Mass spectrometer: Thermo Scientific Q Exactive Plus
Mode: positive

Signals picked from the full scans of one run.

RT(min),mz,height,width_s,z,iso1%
0.70,276.155,1.9e6,2,-,-
0.70,249.180,1.7e6,3,-,-
0.70,138.581,1.5e6,3,-,-
0.70,131.573,1.5e6,2,-,-
0.70,115.086,1.2e6,3,-,-
0.70,258.181,1.1e6,3,-,-
0.70,248.160,1.1e6,3,-,-
0.70,191.139,1.1e6,3,-,-
0.70,160.084,1.0e6,3,-,-
0.70,218.149,9.5e5,3,-,-
0.70,116.586,9.2e5,3,-,-
0.70,306.202,8.3e5,4,-,-
0.70,389.166,7.7e5,4,-,-
0.71,279.154,1.5e6,3,-,-
0.71,157.074,1.2e6,3,-,-
0.71,182.092,7.9e5,5,-,-
0.71,337.171,7.1e5,6,-,-
0.71,224.132,6.9e5,7,-,-
0.71,170.092,6.4e5,3,-,-
0.71,83.060,6.1e5,5,-,-
0.71,285.119,5.4e5,4,-,-
0.71,227.114,5.3e5,4,-,-
0.73,176.116,2.7e6,6,-,-
0.74,84.911,1.6e6,4,-,-
0.74,243.074,1.1e6,4,-,-
0.74,227.100,5.6e5,4,-,-
0.75,284.136,2.7e6,2,-,-
0.75,114.589,2.1e6,4,-,-
0.75,169.097,1.5e6,4,-,-
0.75,143.573,1.1e6,6,-,-
0.75,259.069,8.9e5,4,-,-
0.75,152.070,7.0e5,5,-,-
0.76,319.160,3.5e6,5,-,-
0.76,87.055,3.5e6,3,-,-
0.76,202.191,3.4e6,3,-,-
0.76,201.128,2.7e6,3,-,-
0.76,122.586,2.7e6,3,-,-
0.76,241.031,2.2e6,5,-,-
0.76,145.097,1.9e6,4,-,-
0.76,303.154,1.8e6,4,-,-
0.76,99.583,1.4e6,3,-,-
0.76,195.615,1.4e6,4,-,-
0.76,291.129,1.2e6,4,-,-
0.76,142.086,1.1e6,12,-,-
0.76,273.119,6.9e5,4,-,-
0.77,224.112,3.9e6,4,-,-
0.77,216.057,3.8e6,2,-,-
0.77,143.081,3.5e6,3,-,-
0.77,179.115,3.1e6,3,-,-
0.77,191.066,2.8e6,2,-,-
0.77,98.060,2.4e6,5,-,-
0.77,262.103,2.1e6,4,-,-
0.77,126.022,2.0e6,3,-,-
0.77,101.071,1.4e6,3,-,-
0.77,293.026,1.4e6,3,-,-
0.77,234.108,1.4e6,4,-,-
0.77,238.092,1.3e6,8,-,-
0.77,230.102,1.1e6,3,-,-
0.77,177.123,1.1e6,3,-,-
0.77,333.165,1.1e6,2,-,-
0.77,238.154,1.1e6,4,-,-
0.77,112.895,9.1e5,3,-,-
0.77,216.063,8.8e5,4,-,-
0.77,295.113,8.3e5,4,-,-
0.77,150.076,8.2e5,3,-,-
0.79,187.071,4.1e6,3,-,-
0.79,289.150,3.9e6,4,-,-
0.79,164.091,3.4e6,3,-,-
0.79,189.086,3.2e6,3,-,-
0.79,252.144,3.1e6,2,-,-
0.79,351.139,2.9e6,2,-,-
0.79,85.048,2.8e6,3,-,-
0.79,383.093,2.8e6,3,-,-
0.79,543.130,2.5e6,3,-,-
0.79,178.071,2.2e6,4,-,-
0.79,462.180,2.1e6,2,-,-
0.79,131.542,1.9e6,3,-,-
0.79,279.047,1.7e6,3,-,-
0.79,273.155,1.7e6,3,-,-
0.79,270.118,1.6e6,2,-,-
0.79,291.165,1.6e6,3,-,-
0.79,192.055,1.6e6,3,-,-
0.79,367.120,1.5e6,3,-,-
0.79,220.118,1.5e6,6,-,-
0.79,234.097,1.5e6,6,-,-
0.79,243.037,1.4e6,3,-,-
0.79,320.144,1.3e6,8,-,-
0.79,248.113,1.3e6,6,-,-
0.79,652.227,1.3e6,3,-,-
0.79,319.149,1.1e6,8,-,-
0.79,383.128,1.0e6,3,-,-
0.79,204.097,9.7e5,4,-,-
0.79,310.149,9.6e5,3,-,-
0.79,194.102,8.9e5,3,-,-
0.79,209.618,8.8e5,3,-,-
0.79,705.183,8.7e5,3,-,-
0.79,527.156,8.5e5,3,-,-
0.79,476.160,7.0e5,3,-,-
0.79,317.145,4.9e5,3,-,-
0.80,233.005,4.2e6,3,-,-
